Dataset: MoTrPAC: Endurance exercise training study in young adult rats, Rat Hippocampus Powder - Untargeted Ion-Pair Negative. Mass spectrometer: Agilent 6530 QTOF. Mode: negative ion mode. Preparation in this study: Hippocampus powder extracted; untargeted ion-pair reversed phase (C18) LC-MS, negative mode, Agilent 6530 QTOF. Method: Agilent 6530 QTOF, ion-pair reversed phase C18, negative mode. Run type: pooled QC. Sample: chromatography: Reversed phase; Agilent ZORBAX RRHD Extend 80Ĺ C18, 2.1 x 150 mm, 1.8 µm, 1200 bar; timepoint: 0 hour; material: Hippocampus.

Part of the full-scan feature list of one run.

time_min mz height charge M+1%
15.45 587.179 3.2e3 - -
15.45 887.632 2.8e3 1 57
15.45 1050.770 1.8e3 - -
15.45 699.381 1.7e3 - -
15.45 663.232 1.7e3 - -
15.45 590.153 1.5e3 - -
15.45 762.568 1.3e3 1 46
15.45 781.381 1.2e3 - -
15.45 457.401 1.1e3 - -
15.45 775.434 1.1e3 - -
15.45 938.566 1.0e3 - -
15.45 633.357 9.3e2 - -
15.47 505.175 3.1e3 1 30
15.47 435.129 3.0e3 - -
15.47 581.229 2.7e3 - -
15.47 933.557 2.2e3 - -
15.47 591.441 2.1e3 - -
15.47 961.646 2.0e3 1 67
15.47 666.207 2.0e3 - -
15.47 767.444 1.9e3 - -
15.47 778.409 1.9e3 - -
15.47 930.584 1.8e3 1 81
15.47 669.181 1.6e3 - -
15.47 665.453 1.4e3 - -
15.47 765.384 1.3e3 - -
15.47 484.277 1.3e3 - -
15.47 496.307 1.2e3 - -
15.47 773.395 1.1e3 - -
15.47 312.173 1.1e3 - -
15.47 766.386 1.1e3 - -
15.47 672.157 9.7e2 - -
15.47 593.526 9.2e2 - -
15.47 821.433 8.6e2 - -
15.49 953.663 3.4e3 1 78
15.49 315.234 3.2e3 - -
15.49 762.435 3.1e3 1 72
15.49 759.458 2.6e3 - -
15.49 770.421 2.3e3 1 68
15.49 439.274 2.0e3 - -
15.49 579.192 1.6e3 - -
15.49 847.414 1.3e3 - -
15.49 424.177 1.3e3 - -
15.49 836.584 1.2e3 - -
15.49 904.569 1.1e3 1 80
15.49 504.408 1.1e3 - -
15.49 511.141 1.1e3 - -
15.49 400.210 1.1e3 - -
15.49 992.520 1.0e3 - -
15.49 283.262 9.8e2 - -
15.49 1120.663 9.3e2 - -
15.50 413.291 3.5e3 1 27
15.50 949.542 2.5e3 - -
15.50 509.146 2.3e3 - -
15.50 875.528 2.2e3 1 41
15.50 576.217 2.1e3 - -
15.50 907.543 2.0e3 1 40
15.50 544.281 1.9e3 - -
15.50 582.165 1.7e3 - -
15.50 573.242 1.6e3 - -
15.50 707.394 1.1e3 - -
15.50 1094.658 1.1e3 - -
15.52 640.347 3.0e3 1 32
15.52 939.233 2.6e3 1 38
15.52 1109.186 2.4e3 - -
15.52 1024.209 2.2e3 - -
15.52 766.301 1.6e3 - -
15.52 763.327 1.5e3 - -
15.52 1194.164 1.2e3 - -
15.52 692.412 1.1e3 - -
15.52 444.310 1.0e3 - -
15.52 706.392 1.0e3 - -
15.52 568.316 9.9e2 - -
15.54 622.339 1.6e3 1 47
15.54 825.452 8.4e2 - -
15.55 518.287 2.3e3 - -
15.55 743.448 2.2e3 - -
15.55 661.442 2.1e3 - -
15.55 664.416 2.0e3 - -
15.55 725.389 1.7e3 1 70
15.55 738.429 1.6e3 - -
15.55 526.458 1.4e3 - -
15.55 323.220 1.1e3 - -
15.55 925.538 1.1e3 - -
15.55 755.416 8.8e2 - -
15.55 704.414 8.8e2 - -
15.57 776.193 1.9e3 - -
15.57 691.217 1.9e3 - -
15.57 567.440 1.8e3 - -
15.57 643.144 1.4e3 - -
15.57 946.147 1.3e3 - -
15.57 861.171 1.3e3 - -
15.57 562.355 1.2e3 - -
15.57 231.943 1.2e3 - -
15.57 905.662 1.1e3 - -
15.57 1031.126 1.1e3 - -
15.57 909.557 1.0e3 - -
15.57 844.500 9.7e2 - -
15.57 1116.101 8.4e2 - -
15.59 631.252 3.5e3 1 32
15.59 558.166 3.2e3 - -
